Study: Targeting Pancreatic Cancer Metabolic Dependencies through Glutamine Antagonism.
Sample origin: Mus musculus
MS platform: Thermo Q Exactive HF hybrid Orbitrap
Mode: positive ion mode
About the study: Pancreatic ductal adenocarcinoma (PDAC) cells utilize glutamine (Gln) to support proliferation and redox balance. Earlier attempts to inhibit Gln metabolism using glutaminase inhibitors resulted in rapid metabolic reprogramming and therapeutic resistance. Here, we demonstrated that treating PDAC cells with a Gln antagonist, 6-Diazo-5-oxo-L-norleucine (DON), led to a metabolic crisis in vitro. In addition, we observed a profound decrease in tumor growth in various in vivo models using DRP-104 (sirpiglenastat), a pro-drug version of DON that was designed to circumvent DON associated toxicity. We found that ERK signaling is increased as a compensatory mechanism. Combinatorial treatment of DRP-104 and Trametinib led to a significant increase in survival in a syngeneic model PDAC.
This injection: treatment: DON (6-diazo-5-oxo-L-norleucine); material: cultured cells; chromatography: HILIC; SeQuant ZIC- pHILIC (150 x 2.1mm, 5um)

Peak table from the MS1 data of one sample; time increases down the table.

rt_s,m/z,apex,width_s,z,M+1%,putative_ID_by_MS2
660,132.4359,2.7e5,16,-,-,
662,133.0737,5.9e6,13,1,4,
662,114.0663,3.2e6,12,1,3,
662,125.0760,3.0e6,13,-,-,
662,78.0677,6.2e5,6,-,-,
662,122.0199,4.8e5,7,-,-,
662,107.0656,4.4e5,16,-,-,
662,78.0922,3.4e5,14,-,-,
662,263.1448,2.8e5,9,-,-,
662,131.6135,2.5e5,12,-,-,
663,156.0766,1.6e7,23,-,-,
663,132.0218,6.3e5,12,-,-,
663,89.0684,3.9e5,21,-,-,
663,78.0807,3.7e5,5,-,-,
663,187.0696,3.4e5,21,-,-,
663,78.1032,3.4e5,5,-,-,
663,132.1321,3.2e5,15,-,-,
663,488.0763,2.5e5,7,-,-,
664,165.0878,3.6e7,23,-,-,
664,110.0715,4.5e6,23,-,-,
664,78.0679,4.9e5,10,-,-,
664,164.0910,3.3e5,23,-,-,
664,122.0402,3.1e5,5,-,-,
664,664.1140,2.7e5,16,1,36,
666,118.0793,8.2e6,21,-,-,
666,348.0692,2.1e6,14,1,11,
666,164.0846,9.0e5,26,-,-,
666,132.0515,3.2e5,13,-,-,
666,332.5601,2.6e5,12,2,34,
667,83.0609,8.2e5,15,-,-,
667,157.0800,5.6e5,30,-,-,
667,132.1315,3.1e5,12,-,-,
668,129.0659,7.7e6,12,1,3,
670,90.0554,1.8e7,16,1,3,
670,94.0625,3.2e6,13,-,-,
679,203.0524,5.9e5,13,1,6,
681,251.0692,1.1e7,12,1,7,gamma-Glutamylcysteine; C8H14N2O5S [M+H]+
681,234.0767,4.9e6,16,1,4,
681,273.0509,8.1e5,9,1,5,
681,250.0505,6.2e5,16,-,-,
681,90.0918,4.9e5,30,-,-,
681,335.0936,3.0e5,13,1,12,
682,146.0923,2.8e5,15,-,-,
686,110.0273,1.1e6,12,-,-,
686,169.0583,4.8e5,12,-,-,
687,149.0232,7.8e5,15,1,5,
690,330.0723,5.5e6,16,1,7,
690,101.0713,6.7e5,14,-,-,
691,130.0499,3.7e7,14,1,6,
691,147.0763,3.7e7,14,1,6,
691,519.1772,5.4e5,14,1,15,
691,171.0763,5.2e5,14,1,7,
691,346.0459,4.7e5,15,1,10,
693,308.0905,3.1e7,15,1,11,
693,179.0483,5.5e5,13,-,-,
695,258.1097,1.3e7,5,1,7,
695,213.0980,3.2e6,7,-,-,
695,133.0800,4.3e5,5,-,-,
695,104.1073,4.2e5,5,-,-,
695,116.0707,3.7e5,5,-,-,
698,126.0220,6.1e6,13,1,1,
702,90.0555,5.5e6,12,1,3,
702,148.0039,3.3e5,12,-,-,
703,169.9857,3.1e5,12,-,-,
705,133.0607,1.3e6,12,1,3,
706,155.0426,4.1e5,11,-,-,
707,213.0979,4.1e6,9,-,-,
707,104.0709,1.4e6,12,1,2,
709,214.0905,2.4e6,110,-,-,
709,192.0241,3.6e5,15,-,-,
709,86.0606,3.3e5,13,-,-,
709,87.0446,3.0e5,12,-,-,
710,148.0602,7.5e7,13,1,6,
710,84.0449,1.4e7,13,1,5,
710,102.0553,4.8e6,13,1,4,
710,136.0636,2.3e6,12,-,-,
710,89.0553,1.7e6,12,-,-,
710,170.0423,3.2e5,12,-,-,
712,154.0740,8.0e6,13,-,-,
712,149.0576,3.0e5,12,-,-,
712,107.0656,3.0e5,13,-,-,
713,250.0503,4.8e5,21,1,8,
716,98.9844,3.2e5,5,-,-,
718,345.1046,6.4e5,13,1,10,
720,206.0550,3.7e6,25,-,-,
720,222.0289,3.6e5,16,-,-,
720,284.0317,2.6e5,21,-,-,
721,427.1045,5.7e5,15,1,13,
722,367.1385,7.3e6,15,1,7,C10H29N2O8P2+
722,395.1600,2.3e6,16,1,9,
722,389.1198,2.6e5,12,1,9,
723,76.0399,3.2e6,12,1,2,
723,329.1477,9.5e5,11,1,8,
723,184.1182,6.9e5,18,2,18,
723,104.1072,2.9e5,23,-,-,
725,184.0731,2.2e8,29,1,6,
725,118.0612,2.2e7,14,1,2,
725,86.0970,1.1e6,28,-,-,
725,185.0705,5.3e5,26,-,-,
725,122.0201,2.5e5,11,-,-,
726,124.9998,1.5e6,26,-,-,
726,216.0628,1.5e6,12,1,4,
726,238.0445,3.4e5,14,-,-,
728,134.0447,3.2e6,12,1,2,
728,139.0551,1.1e6,12,-,-,
728,184.1170,5.0e5,4,2,25,
729,184.0273,6.2e5,12,-,-,
731,262.0502,8.9e6,41,1,3,
731,560.0771,1.1e6,15,1,18,C15H24N5O14P2+
731,92.0468,2.9e5,15,-,-,
732,88.0398,9.3e5,15,-,-,
733,106.0502,4.3e6,14,1,2,
733,110.0572,1.8e6,13,-,-,
735,83.0610,2.5e5,16,-,-,
738,156.0767,6.4e5,60,-,-,
740,399.1436,3.7e6,16,1,11,
740,184.0274,3.6e5,6,-,-,
747,205.0817,1.2e6,10,1,4,
749,325.0422,3.5e5,15,1,11,
750,315.0581,4.3e6,14,1,6,
750,245.1128,2.4e6,15,1,7,
750,337.0398,1.6e6,14,1,5,
750,97.0288,5.1e5,14,-,-,
752,212.0435,3.5e6,12,1,3,
754,260.0525,2.8e5,11,-,-,
756,192.0322,2.4e6,16,1,4,
756,196.0394,1.7e6,16,1,2,
756,428.0353,5.5e5,20,1,10,
758,146.0269,8.7e5,15,-,-,
758,150.0340,5.1e5,15,-,-,
761,112.0508,3.3e5,192,-,-,
764,98.9846,1.1e6,14,-,-,
764,192.9871,3.1e5,12,-,-,
765,114.0915,4.4e5,815,-,-,
765,276.1184,2.8e5,14,1,8,
766,214.9686,2.6e5,13,-,-,
769,231.0973,1.9e6,13,1,6,
773,187.0711,5.5e5,13,1,6,
776,234.0768,3.6e6,24,-,-,
776,253.0079,4.0e5,19,1,5,
781,213.0980,1.9e6,7,-,-,
781,250.0506,8.2e5,17,1,4,
785,97.0288,2.7e5,16,-,-,
789,213.0980,2.4e6,8,-,-,
790,335.0731,7.6e6,13,-,-,
790,357.0550,2.2e6,12,1,6,
794,336.0763,5.9e5,13,1,15,
795,213.0979,2.6e6,15,-,-,
795,283.0183,2.9e5,27,1,6,
799,109.0287,5.5e5,13,1,3,
806,256.9272,2.5e5,24,-,-,
809,243.0261,5.0e5,13,1,4,
814,213.0979,3.0e6,10,-,-,
814,203.0524,3.8e5,13,1,6,
827,213.0979,3.4e6,36,-,-,
827,405.0087,2.7e6,14,1,6,Uridine 5'-diphosphate; C9H14N2O12P2 [M+H]+
827,422.0348,6.5e5,14,1,7,
827,97.0288,2.5e5,17,-,-,
828,584.0873,6.1e5,14,1,14,
829,214.0982,2.7e5,88,-,-,
838,364.0643,3.8e5,14,1,10,
843,395.0244,1.1e6,15,1,5,
843,417.0058,2.8e5,17,1,8,
845,176.0376,3.4e5,14,-,-,
846,180.0446,2.5e5,14,-,-,
850,127.0391,7.5e5,15,1,4,
850,225.0156,5.3e5,12,1,4,
850,207.0053,2.8e5,12,1,5,
851,283.0185,9.1e5,14,1,4,
851,98.9846,4.9e5,16,-,-,
851,243.0262,2.5e5,13,-,-,
855,277.1027,2.0e6,13,1,6,
855,427.0943,8.0e5,13,1,10,
857,242.6417,5.6e5,18,2,17,
857,431.1010,2.8e5,14,1,11,
866,213.0980,2.0e6,19,-,-,
868,263.0869,6.4e5,11,1,5,
870,142.9480,3.7e5,24,-,-,
882,104.0877,2.9e5,8,-,-,
884,104.0881,6.5e5,9,-,-,
884,104.1260,3.3e5,10,-,-,
887,104.1262,5.6e5,10,-,-,
890,105.1043,5.1e5,24,-,-,
892,104.1073,1.6e8,24,1,7,
893,613.1578,3.4e6,14,1,19,
893,635.1390,4.6e5,17,-,-,
895,307.0824,1.7e6,15,2,19,
896,213.0980,2.2e6,29,-,-,
896,234.0767,1.3e6,61,1,5,
896,104.0881,5.4e5,5,1,8,
896,104.1271,4.4e5,8,-,-,
897,104.0886,5.6e5,5,-,-,
897,277.1022,4.1e5,13,1,11,
897,106.1114,3.5e5,24,-,-,
899,104.1263,6.2e5,9,-,-,
900,556.1362,7.8e5,13,1,19,
900,104.0878,5.9e5,7,-,-,
901,278.5717,4.9e5,13,-,-,
904,104.1270,3.0e5,7,-,-,
905,104.0886,2.6e5,7,-,-,
